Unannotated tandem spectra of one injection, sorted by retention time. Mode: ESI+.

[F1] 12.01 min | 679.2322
677.4091:100 438.2877:59 659.6961:57 496.3287:45 659.9438:42 518.3384:39 447.2836:36 417.2716:34 475.3091:33 117.0945:33 660.1938:33 583.3952:31 402.2569:29 389.2454:29

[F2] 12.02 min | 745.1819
745.1821:100 438.2891:9 467.3093:8 496.3308:8 409.2686:8 679.4609:7 447.2939:7 525.3536:7 737.5036:7 505.3346:6 621.4194:5 389.2529:5 380.2480:5 563.3776:5

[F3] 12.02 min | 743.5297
737.5048:100 438.2902:99 467.3104:91 409.2688:87 679.4623:86 447.2944:84 525.3528:83 496.3314:82 563.3769:67 621.4189:66 505.3361:66 389.2527:65 554.3724:63 117.0949:61

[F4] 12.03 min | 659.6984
659.6955:100 656.4420:10 656.1943:10 656.6918:10 482.3189:6 656.9407:6 497.3217:6 540.3464:6 395.2590:5 117.0957:5 446.2844:5 562.3666:5 627.4189:5 133.0902:5

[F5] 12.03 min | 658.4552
656.4422:100 656.1936:93 655.9410:85 656.6993:44 226.9535:30 475.3123:26 497.3264:24 656.9357:24 496.3324:24 117.0951:24 482.3093:23 175.1374:23 605.4147:21 511.3363:20

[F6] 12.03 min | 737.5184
467.3119:100 505.3356:96 447.2952:94 175.1365:94 117.0953:90 679.4588:82 438.2906:81 389.2535:76 563.3780:75 409.2712:68 525.3547:65 621.4215:64 496.3299:60 380.2477:59

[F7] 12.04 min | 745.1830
745.1832:100 438.2901:9 467.3119:8 496.3327:8 409.2696:7 737.5045:7 447.2947:7 525.3531:7 679.4623:6 621.4214:6 505.3377:6 554.3754:6 380.2491:5 563.3775:5

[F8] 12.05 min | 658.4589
656.1877:100 656.4409:74 504.3289:53 655.9433:47 511.3380:46 467.3122:44 525.3535:33 157.1242:32 554.3792:30 381.2409:30 656.6962:29 540.3580:28 548.3541:28 395.2510:25

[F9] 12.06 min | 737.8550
505.3358:100 117.0949:98 438.2902:96 467.3110:94 447.2944:90 679.4657:89 409.2713:85 525.3543:79 496.3335:78 563.3760:77 175.1366:74 389.2531:73 621.4189:66 157.1252:62

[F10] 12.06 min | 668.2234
226.9550:100 496.3326:86 612.4147:79 648.9442:75 453.2952:66 424.2739:64 621.4154:61 540.3556:61 117.0951:60 158.9686:59 366.2347:58 511.3407:57 447.2912:57 482.3123:56

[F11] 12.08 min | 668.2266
226.9553:100 409.2694:66 133.0899:63 438.2896:62 525.3497:60 496.3318:56 648.6929:55 117.0933:54 554.3739:53 431.2819:51 648.4368:49 467.3130:48 489.3185:46 518.3470:44

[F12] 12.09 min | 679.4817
659.6978:100 467.3123:91 677.4139:84 659.4466:65 525.3517:61 496.3342:56 659.9492:55 554.3724:54 409.2691:54 117.0955:50 447.2915:48 505.3319:43 438.2869:41 612.4122:37

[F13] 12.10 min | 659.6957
659.6957:100 562.3727:6 453.2988:6 438.2902:5 496.3320:5 497.3217:4 447.2938:4 424.2761:4 504.3285:4 117.0961:4 511.3353:4 554.3736:4 395.2583:4 656.4456:4

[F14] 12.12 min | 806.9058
446.2849:100 157.1249:97 117.0954:95 175.1365:87 417.2654:86 795.5417:68 409.2683:67 186.1260:66 525.3476:66 759.8557:65 679.4664:64 563.3778:63 475.3040:59 438.2923:59

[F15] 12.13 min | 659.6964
659.6947:100 504.3270:5 496.3311:5 656.4403:5 518.3427:4 482.3144:4 431.2797:4 562.3748:4 467.3104:4 117.0937:4 554.3732:4 583.3870:4 447.2879:4 446.2870:4

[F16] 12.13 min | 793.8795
793.8795:100 745.1830:11 744.8475:11 745.5178:7 175.1359:6 482.3124:6 438.2923:5 467.3098:5 424.2730:5 117.0947:5 525.3511:5 511.3351:4 453.7974:4 737.5030:4

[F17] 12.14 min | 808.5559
808.5558:100 417.2659:6 117.0956:6 438.2875:5 475.3085:5 504.3274:5 795.5439:5 447.2928:5 157.1268:5 562.3706:5 467.3093:4 496.3298:4 446.2866:4 533.3500:4

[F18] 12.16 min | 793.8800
793.8799:100 745.1844:8 744.8446:8 482.3183:6 745.5183:6 453.2977:6 438.2913:5 496.3298:5 117.0951:5 175.1360:5 409.2666:5 467.3119:5 540.3591:5 505.3344:5

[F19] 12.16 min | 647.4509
645.4355:100 645.1898:70 533.3415:49 644.9352:47 505.3347:46 645.6880:46 489.3234:39 438.2881:37 175.1360:36 482.3167:36 496.3298:35 490.3154:35 569.3845:34 483.3200:34

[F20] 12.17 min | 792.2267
117.0944:100 744.8478:100 482.3162:95 511.3401:93 745.1818:90 745.5204:83 438.2906:80 175.1360:76 453.2946:74 157.1246:74 496.3346:73 709.4697:71 767.5140:68 540.3602:67

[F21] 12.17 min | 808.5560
808.5562:100 504.3290:5 533.3520:5 117.0950:5 417.2678:4 467.3129:4 475.3074:4 562.3705:4 496.3343:4 409.2711:4 157.1260:4 533.8478:3 563.3738:3 446.2865:3

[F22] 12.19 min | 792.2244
745.1816:100 744.8492:73 745.5129:51 453.2952:41 117.0944:39 438.2870:37 525.3520:33 467.3097:31 511.3356:30 175.1353:30 745.8490:29 482.3196:27 621.4164:26 447.2924:25

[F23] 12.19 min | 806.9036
175.1363:100 117.0939:100 504.3239:98 475.3080:88 737.4990:83 446.2883:77 496.3349:74 447.2874:74 562.3724:73 467.3088:69 621.4139:66 417.2660:65 157.1249:65 759.8499:64

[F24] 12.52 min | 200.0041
176.9874:100 158.9774:49 140.9670:28 194.9989:22 174.9931:21 156.9823:17 150.9622:10 200.0058:8 138.9702:7 122.9566:7 116.9825:5 84.9662:4 132.9768:4 90.9539:4

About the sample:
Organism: Mus musculus
Instrument: impact
Preparation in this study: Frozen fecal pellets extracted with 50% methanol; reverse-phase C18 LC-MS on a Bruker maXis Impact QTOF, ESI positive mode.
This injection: material: feces; latitude and longitude as deposited: 32.84 N, 117.26 W; extract: 50% methanol; time: day 28 post-infection; health: Chagas disease (infected); treatment: Trypanosoma cruzi infection (CL+Luc); method: LC-MS C18 positive ESI, maXis Impact; infection phase: post
Keywords: Chagas, fecal, Trypanosoma cruzi
